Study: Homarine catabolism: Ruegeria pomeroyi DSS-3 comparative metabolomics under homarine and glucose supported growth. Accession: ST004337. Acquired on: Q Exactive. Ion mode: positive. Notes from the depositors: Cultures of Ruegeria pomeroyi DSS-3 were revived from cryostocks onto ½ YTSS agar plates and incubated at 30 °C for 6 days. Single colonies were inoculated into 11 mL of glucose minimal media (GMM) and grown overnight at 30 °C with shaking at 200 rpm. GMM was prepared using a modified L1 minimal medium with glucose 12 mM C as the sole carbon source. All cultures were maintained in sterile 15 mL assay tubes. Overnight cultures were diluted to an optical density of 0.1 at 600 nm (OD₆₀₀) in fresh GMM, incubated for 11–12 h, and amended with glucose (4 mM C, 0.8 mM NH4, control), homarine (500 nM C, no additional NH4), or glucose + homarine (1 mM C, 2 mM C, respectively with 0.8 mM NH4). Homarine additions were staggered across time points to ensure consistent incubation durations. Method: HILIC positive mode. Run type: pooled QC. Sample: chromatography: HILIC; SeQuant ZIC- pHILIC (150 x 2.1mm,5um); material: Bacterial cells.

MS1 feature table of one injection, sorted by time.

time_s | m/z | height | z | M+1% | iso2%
4 | 93.022 | 1.4e5 | - | - | -
4 | 175.053 | 5.2e4 | - | - | -
4 | 100.059 | 3.9e4 | - | - | -
4 | 70.041 | 3.3e4 | - | - | -
5 | 61.042 | 9.6e4 | - | - | -
5 | 391.284 | 8.6e4 | - | - | -
5 | 99.044 | 8.5e4 | - | - | -
5 | 210.058 | 8.3e4 | - | - | -
5 | 109.101 | 1.4e5 | - | - | -
5 | 136.021 | 1.3e5 | - | - | -
5 | 95.086 | 1.1e5 | - | - | -
5 | 115.076 | 1.1e5 | - | - | -
5 | 228.069 | 1.1e5 | - | - | -
5 | 97.029 | 1.0e5 | - | - | -
5 | 107.049 | 8.9e4 | - | - | -
5 | 127.112 | 8.7e4 | - | - | -
5 | 97.065 | 8.6e4 | - | - | -
5 | 121.065 | 7.4e4 | - | - | -
5 | 139.112 | 7.3e4 | - | - | -
5 | 107.086 | 7.3e4 | - | - | -
5 | 71.050 | 7.2e4 | - | - | -
5 | 170.027 | 6.7e4 | - | - | -
5 | 113.060 | 6.1e4 | - | - | -
5 | 129.091 | 5.7e4 | - | - | -
5 | 87.081 | 5.4e4 | - | - | -
5 | 151.112 | 5.0e4 | - | - | -
5 | 112.063 | 4.9e4 | - | - | -
5 | 155.143 | 4.6e4 | - | - | -
5 | 89.060 | 4.5e4 | - | - | -
5 | 73.029 | 4.5e4 | - | - | -
5 | 115.112 | 3.5e4 | - | - | -
5 | 137.060 | 3.4e4 | - | - | -
6 | 81.070 | 9.0e4 | - | - | -
6 | 153.127 | 5.9e4 | - | - | -
6 | 140.058 | 5.0e4 | - | - | -
6 | 111.081 | 4.5e4 | - | - | -
6 | 69.071 | 3.9e4 | - | - | -
6 | 121.101 | 2.7e4 | - | - | -
6 | 103.039 | 2.6e4 | - | - | -
6 | 96.056 | 1.4e5 | - | - | -
6 | 178.108 | 1.3e5 | - | - | -
6 | 61.029 | 9.0e4 | - | - | -
6 | 98.048 | 8.0e4 | - | - | -
6 | 202.108 | 8.0e4 | - | - | -
6 | 111.067 | 7.0e4 | - | - | -
6 | 114.030 | 6.0e4 | - | - | -
6 | 180.089 | 5.2e4 | - | - | -
6 | 93.070 | 4.8e4 | - | - | -
6 | 135.080 | 4.4e4 | - | - | -
6 | 105.070 | 3.3e4 | - | - | -
6 | 129.066 | 8.8e4 | - | - | -
6 | 156.077 | 8.6e4 | - | - | -
6 | 108.056 | 4.7e4 | - | - | -
6 | 108.045 | 1.8e4 | - | - | -
7 | 99.092 | 1.3e5 | - | - | -
7 | 115.123 | 1.2e5 | - | - | -
7 | 98.097 | 1.0e5 | - | - | -
7 | 132.102 | 8.3e4 | - | - | -
7 | 119.069 | 4.5e4 | - | - | -
7 | 127.061 | 4.5e4 | - | - | -
7 | 125.107 | 4.0e4 | - | - | -
7 | 142.086 | 2.8e4 | - | - | -
7 | 154.086 | 2.7e4 | - | - | -
7 | 128.107 | 2.6e4 | - | - | -
7 | 137.107 | 2.4e4 | - | - | -
7 | 152.070 | 2.4e4 | - | - | -
7 | 138.055 | 2.4e4 | - | - | -
7 | 181.098 | 2.1e4 | - | - | -
7 | 162.076 | 1.2e5 | - | - | -
7 | 259.147 | 1.2e5 | 1 | 20 | -
7 | 75.056 | 1.0e5 | - | - | -
7 | 211.107 | 2.2e4 | - | - | -
8 | 98.985 | 3.3e4 | - | - | -
8 | 268.154 | 2.5e4 | - | - | -
8 | 312.229 | 1.9e4 | - | - | -
8 | 147.092 | 1.3e5 | - | - | -
8 | 520.355 | 6.8e4 | 1 | 34 | -
8 | 256.132 | 5.6e4 | - | - | -
8 | 270.148 | 2.1e4 | - | - | -
8 | 352.259 | 2.4e4 | - | - | -
8 | 117.114 | 1.8e4 | - | - | -
9 | 297.192 | 2.1e4 | - | - | -
9 | 324.217 | 1.8e4 | - | - | -
9 | 257.153 | 5.3e4 | - | - | -
9 | 223.096 | 4.8e4 | - | - | -
9 | 396.395 | 3.9e4 | 1 | 26 | -
9 | 340.267 | 5.2e4 | - | - | -
12 | 436.342 | 1.9e4 | - | - | -
12 | 81.053 | 2.4e4 | - | - | -
12 | 358.233 | 1.9e4 | - | - | -
14 | 94.066 | 1.2e5 | 1 | 8 | -
14 | 286.212 | 2.1e4 | - | - | -
16 | 102.092 | 9.0e4 | - | - | -
18 | 428.275 | 2.4e4 | - | - | -
21 | 149.117 | 2.7e4 | - | - | -
21 | 273.253 | 2.3e4 | - | - | -
21 | 95.024 | 9.4e4 | - | - | -
26 | 136.076 | 3.2e4 | - | - | -
29 | 95.024 | 9.9e4 | - | - | -
30 | 124.087 | 3.6e4 | - | - | -
35 | 144.927 | 1.8e4 | - | - | -
36 | 107.061 | 2.0e4 | - | - | -
37 | 95.024 | 9.6e4 | - | - | -
38 | 133.063 | 1.8e4 | - | - | -
39 | 95.024 | 9.8e4 | - | - | -
40 | 128.953 | 4.0e4 | - | - | -
45 | 91.051 | 5.5e4 | - | - | -
49 | 95.024 | 1.0e5 | - | - | -
63 | 107.967 | 3.8e4 | - | - | -
70 | 161.096 | 3.7e4 | - | - | -
70 | 598.288 | 1.8e4 | - | - | -
71 | 426.215 | 5.4e4 | 2 | 47 | -
71 | 152.047 | 3.1e4 | - | - | -
71 | 315.300 | 2.5e4 | - | - | -
71 | 313.143 | 2.1e4 | - | - | -
71 | 165.139 | 1.8e4 | - | - | -
71 | 61.040 | 1.1e5 | - | - | -
71 | 223.096 | 4.1e4 | - | - | -
71 | 256.165 | 3.0e4 | - | - | -
71 | 62.982 | 2.6e4 | - | - | -
71 | 384.358 | 2.4e4 | - | - | -
71 | 65.027 | 1.8e4 | - | - | -
71 | 792.574 | 3.0e4 | - | - | -
71 | 151.096 | 2.8e4 | - | - | -
71 | 744.555 | 2.5e4 | - | - | -
71 | 112.112 | 1.9e4 | - | - | -
72 | 104.037 | 2.5e4 | - | - | -
72 | 115.095 | 2.3e4 | - | - | -
72 | 288.289 | 2.1e4 | - | - | -
72 | 162.111 | 1.9e4 | - | - | -
72 | 319.054 | 1.9e4 | - | - | -
72 | 192.138 | 1.8e4 | - | - | -
72 | 123.092 | 1.1e5 | - | - | -
72 | 332.185 | 2.3e4 | - | - | -
72 | 133.076 | 2.2e4 | - | - | -
72 | 90.055 | 1.8e4 | - | - | -
72 | 124.087 | 4.0e4 | - | - | -
72 | 82.053 | 3.5e4 | - | - | -
72 | 396.395 | 3.0e4 | - | - | -
72 | 250.988 | 2.6e4 | - | - | -
72 | 215.088 | 2.0e4 | - | - | -
73 | 84.064 | 1.3e5 | - | - | -
73 | 791.590 | 3.2e4 | - | - | -
73 | 315.204 | 3.0e4 | - | - | -
73 | 554.175 | 3.0e4 | - | - | -
73 | 252.667 | 2.9e4 | - | - | -
73 | 228.232 | 2.4e4 | - | - | -
73 | 139.018 | 2.2e4 | - | - | -
73 | 192.175 | 2.1e4 | - | - | -
73 | 604.347 | 2.0e4 | - | - | -
73 | 162.009 | 1.8e4 | - | - | -
73 | 541.290 | 8.1e4 | - | - | -
73 | 730.532 | 6.6e4 | - | - | -
73 | 713.341 | 4.8e4 | - | - | -
73 | 468.295 | 3.1e4 | - | - | -
73 | 452.263 | 2.4e4 | - | - | -
73 | 672.490 | 1.3e5 | - | - | -
73 | 624.312 | 7.3e4 | - | - | -
73 | 694.327 | 7.2e4 | - | - | -
73 | 357.214 | 6.0e4 | 2 | 43 | -
73 | 599.388 | 5.6e4 | 1 | 61 | -
73 | 462.353 | 5.3e4 | - | - | -
73 | 526.357 | 4.5e4 | - | - | -
73 | 226.180 | 2.9e4 | - | - | -
73 | 870.432 | 2.8e4 | - | - | -
73 | 586.415 | 6.0e4 | - | - | -
73 | 105.045 | 5.0e4 | - | - | -
73 | 512.322 | 4.4e4 | - | - | -
73 | 372.219 | 3.6e4 | - | - | -
73 | 460.269 | 3.6e4 | - | - | -
73 | 162.128 | 2.9e4 | - | - | -
73 | 93.045 | 2.8e4 | - | - | -
73 | 430.243 | 2.7e4 | - | - | -
74 | 712.337 | 1.3e5 | - | - | -
74 | 572.304 | 1.2e5 | - | - | -
74 | 81.045 | 1.2e5 | - | - | -
74 | 130.159 | 1.1e5 | - | - | -
74 | 790.587 | 8.6e4 | - | - | -
74 | 504.242 | 5.8e4 | - | - | -
74 | 644.455 | 5.4e4 | - | - | -
74 | 433.331 | 5.2e4 | - | - | -
74 | 772.394 | 5.0e4 | - | - | -
74 | 628.316 | 4.5e4 | - | - | -
74 | 482.369 | 4.1e4 | - | - | -
74 | 322.211 | 3.3e4 | - | - | -
74 | 148.112 | 3.0e4 | - | - | -
74 | 600.429 | 7.1e4 | - | - | -
74 | 252.667 | 5.1e4 | - | - | -
74 | 658.472 | 5.1e4 | - | - | -
74 | 752.369 | 4.0e4 | - | - | -
74 | 564.390 | 3.9e4 | - | - | -
74 | 596.382 | 3.3e4 | - | - | -
74 | 208.170 | 3.3e4 | - | - | -
74 | 462.855 | 3.1e4 | - | - | -
74 | 462.286 | 2.5e4 | - | - | -
75 | 763.414 | 9.0e4 | 1 | 33 | -
75 | 453.740 | 5.9e4 | - | - | -
75 | 274.274 | 4.7e4 | - | - | -
75 | 396.395 | 4.0e4 | - | - | -
75 | 656.348 | 7.6e4 | - | - | -
